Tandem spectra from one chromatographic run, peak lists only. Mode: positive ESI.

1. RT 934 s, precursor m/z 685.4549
mass | Height
:--- | :---
571.4719 | 100
572.4714 | 66
575.5045 | 35
169.0288 | 32
121.1016 | 22
261.2266 | 21
576.5148 | 20
133.1035 | 20
245.2255 | 17
263.2371 | 17
311.2527 | 17
149.1361 | 16
135.1171 | 16
239.2393 | 15
237.2234 | 14
107.9690 | 13
317.2496 | 13
262.2289 | 12
335.2546 | 12
215.1799 | 12
683.5021 | 11
401.2628 | 11
163.1488 | 11
571.4102 | 11
571.3578 | 10
574.4552 | 10
184.0755 | 10
145.1012 | 9
112.9916 | 9
173.1353 | 9
319.2580 | 9
81.0655 | 9
313.2661 | 9
83.0888 | 8
119.0885 | 8
183.0572 | 8

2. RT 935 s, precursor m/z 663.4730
mass | Height
:--- | :---
495.2662 | 100
439.2041 | 43
551.3284 | 40
496.2672 | 28
607.3888 | 27
552.3311 | 15
440.2043 | 12
608.3876 | 10
383.1434 | 9
497.2754 | 6
553.3293 | 5
494.4899 | 4

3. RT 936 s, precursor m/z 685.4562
mass | Height
:--- | :---
571.4673 | 100
575.4987 | 36
311.2583 | 32
572.4741 | 32
237.2194 | 28
573.4788 | 25
149.1338 | 24
169.0264 | 23
576.5039 | 17
107.0860 | 16
313.2698 | 14
135.1196 | 14
161.1311 | 13
259.2064 | 13
414.2977 | 12
93.0628 | 12
121.1012 | 12
163.1497 | 12
243.2093 | 12
261.2312 | 11
159.1171 | 10
239.2439 | 10
109.1032 | 10
99.0805 | 9
187.0359 | 9
175.1433 | 9
95.0848 | 9
683.5042 | 9
572.3822 | 8
162.9054 | 8
113.0010 | 8
318.2465 | 8
165.1686 | 7
287.1952 | 7
123.1201 | 7
275.2031 | 7

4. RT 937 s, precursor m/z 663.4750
mass | Height
:--- | :---
495.2650 | 100
551.3274 | 54
439.2035 | 42
496.2681 | 31
607.3899 | 23
552.3320 | 21
440.2083 | 13
608.3948 | 9
383.1410 | 9
421.2658 | 5
576.4622 | 5
497.2750 | 4

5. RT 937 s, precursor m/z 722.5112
mass | Height
:--- | :---
551.3278 | 100
495.2650 | 90
607.3893 | 75
663.4506 | 42
685.4321 | 36
608.3920 | 36
496.2667 | 34
552.3311 | 27
439.2039 | 20
664.4604 | 12
553.3326 | 11
440.2079 | 10
609.3989 | 7
497.2709 | 6
383.1339 | 3

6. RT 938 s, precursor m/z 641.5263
mass | Height
:--- | :---
237.2222 | 100
145.0616 | 48
294.2447 | 47
266.2491 | 40
312.2554 | 22
238.2244 | 18
381.2704 | 17
399.2856 | 13
106.0507 | 12
163.0724 | 11
295.2501 | 9
400.2850 | 7
116.0332 | 7
267.2465 | 6
97.1028 | 6
284.2587 | 5
219.2099 | 5
251.2373 | 4
111.1182 | 4
382.2705 | 3
280.2640 | 3

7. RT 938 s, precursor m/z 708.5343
mass | Height
:--- | :---
495.2670 | 100
607.3900 | 99
551.3294 | 97
663.4512 | 58
552.3312 | 47
496.2664 | 38
664.4522 | 36
608.3961 | 31
134.9835 | 24
597.4908 | 23
439.2001 | 22
497.2823 | 10
593.4527 | 9
575.4982 | 8
598.4907 | 8
594.4583 | 7
609.3934 | 7
452.2303 | 7
665.4707 | 6
571.4647 | 6
664.3975 | 6
440.2176 | 6
553.3381 | 5
599.5105 | 4
705.4388 | 4
572.4832 | 4
429.2455 | 4
706.4596 | 4
119.0848 | 4
383.1364 | 4
157.1042 | 4
147.1171 | 4
94.0772 | 4
163.1474 | 4
414.3047 | 3
576.4971 | 3

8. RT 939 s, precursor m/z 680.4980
mass | Height
:--- | :---
495.2652 | 100
551.3253 | 71
552.3300 | 52
607.3925 | 51
663.4550 | 28
496.2667 | 27
571.4620 | 25
608.3973 | 20
439.2057 | 18
497.2686 | 11
237.2195 | 10
553.3395 | 10
93.0688 | 9
664.4656 | 7
261.2148 | 7
335.2549 | 7
440.2069 | 6
607.2623 | 6
609.3876 | 5
311.2643 | 5
572.4838 | 5
161.1202 | 5
551.2626 | 5
440.1670 | 4
201.1566 | 4

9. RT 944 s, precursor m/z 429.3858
mass | Height
:--- | :---
165.0930 | 100
167.0719 | 49
177.0914 | 43
151.0780 | 29
205.1239 | 27
137.0606 | 17
163.1107 | 16
175.1109 | 16
191.1047 | 16
149.0974 | 15
207.1038 | 14
165.0611 | 12
173.1348 | 12
206.1256 | 11
166.0969 | 11
189.0922 | 11
179.0722 | 9
219.1394 | 9
175.0769 | 8
135.0808 | 8
177.1281 | 7
429.3815 | 7
187.1103 | 7
203.1066 | 7
145.0995 | 7
137.0948 | 7
193.0902 | 6
161.1006 | 6
179.1087 | 6
427.3032 | 5
176.0854 | 5
201.1237 | 5
233.1485 | 5
159.0844 | 5
173.0991 | 5
247.1697 | 5

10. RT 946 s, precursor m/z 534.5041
mass | Height
:--- | :---
282.2808 | 100
260.2364 | 87
278.2502 | 18
261.2408 | 16
281.2964 | 15
95.0859 | 11
256.2625 | 10
299.3094 | 10
166.0938 | 8
217.1967 | 7
123.1059 | 7
161.1297 | 7
243.2105 | 7
283.2797 | 7
165.0855 | 6
336.7896 | 6
120.0803 | 6
367.1610 | 6
343.8233 | 6
159.1157 | 6
124.0562 | 5
347.2232 | 5

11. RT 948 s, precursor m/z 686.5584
mass | Height
:--- | :---
309.2585 | 100
355.2638 | 68
571.4730 | 51
575.5002 | 51
572.4754 | 39
576.5095 | 37
145.1024 | 28
356.2670 | 27
261.2193 | 26
245.1563 | 26
335.2643 | 25
430.2937 | 24
97.1014 | 21
337.2507 | 21
412.2861 | 20
95.0843 | 20
161.1344 | 19
93.0721 | 19
169.0317 | 19
215.1770 | 18
133.0998 | 18
310.2592 | 18
185.1366 | 17
175.1470 | 16
121.0979 | 16
112.9981 | 16
189.1599 | 16
313.2745 | 16
199.1461 | 16
319.2401 | 15
213.1593 | 15
225.1644 | 14
163.1505 | 14
241.1573 | 13
237.2304 | 13
147.1175 | 12

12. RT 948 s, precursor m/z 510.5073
mass | Height
:--- | :---
264.2715 | 100
250.2525 | 21
282.2807 | 12
252.2664 | 12
236.2355 | 11
256.2631 | 11
265.2740 | 8
109.0977 | 6
228.2265 | 5
267.1234 | 5
110.0966 | 5
291.2041 | 5
104.0115 | 5
253.1006 | 5
253.2835 | 5

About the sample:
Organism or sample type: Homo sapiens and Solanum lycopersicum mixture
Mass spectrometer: maXis
Study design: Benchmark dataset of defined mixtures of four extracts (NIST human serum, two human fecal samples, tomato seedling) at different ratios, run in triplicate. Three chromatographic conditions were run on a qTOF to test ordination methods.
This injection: extract: 70/30 methanol/water, SPE Oasis HLB; material: mixture of human serum (NIST SRM 1950), human fecal extracts and tomato seedling extract; serum percent: 50
Title: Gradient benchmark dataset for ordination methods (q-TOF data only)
